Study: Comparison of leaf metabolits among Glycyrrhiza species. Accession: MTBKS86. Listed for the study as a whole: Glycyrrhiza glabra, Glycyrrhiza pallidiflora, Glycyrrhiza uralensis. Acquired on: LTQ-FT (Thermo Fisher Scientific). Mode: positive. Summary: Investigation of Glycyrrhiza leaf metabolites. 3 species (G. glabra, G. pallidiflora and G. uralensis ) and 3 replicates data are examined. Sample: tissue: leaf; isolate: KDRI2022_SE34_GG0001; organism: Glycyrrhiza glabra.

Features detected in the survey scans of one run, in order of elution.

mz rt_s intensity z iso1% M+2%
441.070 1378 3.2e4 - - -
773.250 1378 3.1e4 - - -
773.145 1378 2.7e4 1 46 -
1151.307 1380 5.3e4 1 60 23
377.042 1380 3.5e4 - - -
810.400 1380 3.0e4 - - -
1129.325 1380 2.5e4 1 56 -
379.100 1382 6.4e4 1 18 -
727.209 1382 3.5e4 1 37 -
735.212 1382 2.8e4 - - -
376.160 1384 5.9e4 1 25 -
713.229 1384 4.6e4 1 20 -
374.145 1384 2.7e4 - - -
627.156 1386 9.2e4 1 22 -
419.149 1386 3.6e4 - - -
588.229 1386 3.3e4 1 39 -
319.151 1390 5.0e4 - - -
376.160 1392 1.0e5 1 17 -
381.116 1392 1.0e5 1 21 -
702.261 1392 9.2e4 1 31 -
707.216 1392 8.6e4 1 30 -
645.252 1392 4.3e4 1 41 -
377.042 1392 3.5e4 - - -
579.128 1392 3.0e4 1 28 -
414.197 1394 1.0e5 - - -
380.032 1394 4.7e4 1 17 -
740.298 1394 4.1e4 1 33 -
419.141 1394 3.0e4 - - -
922.278 1394 3.0e4 1 57 -
935.382 1395 2.8e4 - - -
670.235 1398 1.2e5 1 40 -
675.190 1398 1.0e5 1 24 -
344.131 1398 5.3e4 - - -
346.081 1398 4.1e4 2 30 -
344.126 1399 8.2e4 1 20 -
349.081 1399 7.6e4 1 13 -
691.155 1399 5.6e4 1 22 -
349.086 1399 5.2e4 - - -
509.131 1399 4.4e4 2 50 -
1017.256 1399 4.0e4 1 55 -
235.181 1402 9.1e4 1 5 -
542.169 1405 3.0e4 - - -
619.164 1408 1.4e5 1 25 -
235.181 1408 1.0e5 1 20 -
597.158 1408 3.2e4 1 31 -
379.039 1408 2.7e4 - - -
728.234 1410 4.9e4 1 29 -
309.998 1410 4.1e4 - - -
409.074 1410 2.6e4 - - -
889.197 1412 2.9e4 1 40 -
883.210 1412 2.5e4 1 41 -
633.143 1414 9.9e4 1 18 -
611.136 1414 5.9e4 1 43 -
308.001 1414 5.5e4 - - -
434.137 1414 2.7e4 - - -
235.181 1415 1.1e5 - - -
803.225 1417 3.5e4 1 32 -
433.122 1420 5.7e4 1 18 -
455.102 1420 3.2e4 1 23 -
433.129 1421 4.1e4 - - -
867.198 1423 4.8e4 1 52 15
867.215 1425 1.4e5 1 49 23
476.177 1425 9.1e4 1 18 -
282.155 1425 7.7e4 - - -
481.132 1425 4.7e4 - - -
867.165 1425 3.8e4 1 43 19
777.250 1425 3.5e4 1 50 -
287.110 1427 1.3e5 1 15 -
235.181 1427 9.5e4 - - -
380.032 1427 6.2e4 - - -
373.113 1427 4.3e4 1 16 -
287.104 1427 4.3e4 1 16 -
377.042 1427 4.3e4 - - -
416.162 1427 3.8e4 - - -
287.108 1427 3.0e4 - - -
1155.278 1427 2.7e4 - - -
869.271 1429 4.9e4 1 52 -
575.181 1429 2.8e4 - - -
411.163 1431 8.0e4 1 14 -
406.207 1431 5.8e4 - - -
425.141 1431 3.8e4 1 38 -
757.181 1433 9.9e4 1 30 9
757.205 1433 8.3e4 1 31 -
779.202 1433 8.1e4 1 30 -
291.577 1433 3.6e4 - - -
378.600 1433 2.6e4 - - -
291.577 1435 5.0e4 - - -
565.134 1435 4.3e4 1 28 -
425.142 1437 9.2e4 1 16 -
1002.347 1437 7.7e4 1 53 20
1007.302 1437 6.7e4 1 56 -
420.175 1437 4.0e4 - - -
693.240 1437 2.7e4 1 44 -
420.183 1437 2.6e4 - - -
1187.308 1439 1.0e5 1 57 25
291.583 1439 5.4e4 - - -
1147.314 1439 2.9e4 1 65 -
654.297 1441 6.6e4 1 32 -
659.253 1441 6.3e4 1 22 -
1182.352 1441 5.1e4 1 69 25
605.139 1441 4.4e4 1 27 -
605.124 1442 7.5e4 - - -
961.223 1442 2.7e4 1 49 -
291.586 1442 2.6e4 2 59 -
291.080 1444 5.6e4 - - -
379.064 1444 3.0e4 - - -
271.188 1445 2.7e4 - - -
455.099 1449 2.5e4 2 57 -
291.080 1450 7.6e4 1 22 -
291.084 1450 5.8e4 1 29 -
786.334 1450 4.4e4 1 24 -
406.207 1450 3.0e4 - - -
591.171 1450 2.7e4 - - -
645.182 1450 2.7e4 1 44 -
291.089 1452 2.9e4 - - -
713.157 1454 1.4e5 1 24 -
235.181 1454 8.1e4 - - -
373.184 1454 5.7e4 - - -
409.111 1454 3.6e4 - - -
735.139 1454 2.6e4 - - -
713.143 1456 2.6e4 1 26 -
308.001 1458 4.8e4 - - -
380.032 1458 4.3e4 - - -
287.104 1458 4.3e4 1 23 -
867.215 1458 4.2e4 1 53 22
379.064 1458 3.0e4 - - -
659.150 1458 2.7e4 - - -
555.208 1458 2.6e4 - - -
548.223 1460 8.1e4 2 41 -
613.202 1460 6.1e4 1 30 -
374.108 1460 4.3e4 - - -
521.284 1460 4.0e4 1 26 -
287.108 1460 3.5e4 1 21 -
643.185 1460 3.3e4 - - -
594.200 1460 3.2e4 - - -
529.230 1460 3.0e4 - - -
282.155 1462 6.9e4 - - -
411.151 1462 4.3e4 1 11 -
406.196 1462 3.9e4 - - -
478.189 1462 3.4e4 - - -
411.158 1462 2.8e4 - - -
794.382 1462 2.7e4 - - -
287.113 1462 2.6e4 - - -
595.145 1467 5.7e4 - - -
389.178 1467 5.7e4 - - -
420.180 1467 5.1e4 - - -
377.042 1467 3.3e4 - - -
367.196 1467 3.2e4 - - -
384.223 1469 6.5e4 - - -
235.181 1471 8.8e4 - - -
422.196 1471 8.2e4 1 21 -
349.090 1471 3.2e4 - - -
530.147 1473 2.9e4 - - -
378.600 1475 8.7e4 - - -
779.186 1475 8.2e4 1 32 -
779.161 1475 7.6e4 1 36 11
776.194 1475 6.6e4 2 57 -
378.610 1475 5.2e4 2 23 -
418.600 1475 5.0e4 - - -
378.606 1475 4.5e4 2 27 -
378.615 1475 2.7e4 - - -
252.402 1475 2.6e4 - - -
786.334 1477 7.7e4 1 24 -
1135.313 1477 2.6e4 1 47 -
533.142 1479 3.1e4 - - -
420.180 1481 1.1e5 1 16 -
617.148 1481 4.9e4 - - -
329.074 1481 2.8e4 - - -
235.181 1483 9.9e4 - - -
612.193 1483 6.3e4 - - -
1124.683 1483 6.1e4 1 43 -
730.256 1483 5.8e4 1 35 -
609.256 1483 5.0e4 - - -
611.161 1483 4.6e4 1 31 -
377.042 1483 4.0e4 - - -
563.210 1483 3.4e4 - - -
324.119 1483 3.3e4 - - -
756.229 1483 3.0e4 - - -
374.149 1483 2.9e4 - - -
468.147 1483 2.6e4 2 61 -
293.100 1483 2.6e4 - - -
735.212 1485 6.5e4 1 33 -
374.135 1485 5.5e4 1 14 -
379.090 1485 4.3e4 1 17 -
379.096 1485 2.8e4 - - -
373.183 1485 2.7e4 - - -
685.186 1486 6.1e4 1 26 -
680.231 1486 5.0e4 1 31 -
307.086 1486 5.0e4 - - -
787.230 1488 9.4e4 1 38 -
226.090 1490 2.9e4 - - -
377.042 1493 3.2e4 - - -
786.334 1495 7.1e4 1 27 -
324.119 1495 5.4e4 - - -
307.090 1495 4.8e4 - - -
635.160 1496 8.9e4 1 22 -
613.178 1496 4.8e4 1 37 -
422.195 1496 3.8e4 - - -
329.075 1497 1.2e5 1 16 -
307.086 1497 6.9e4 1 14 -
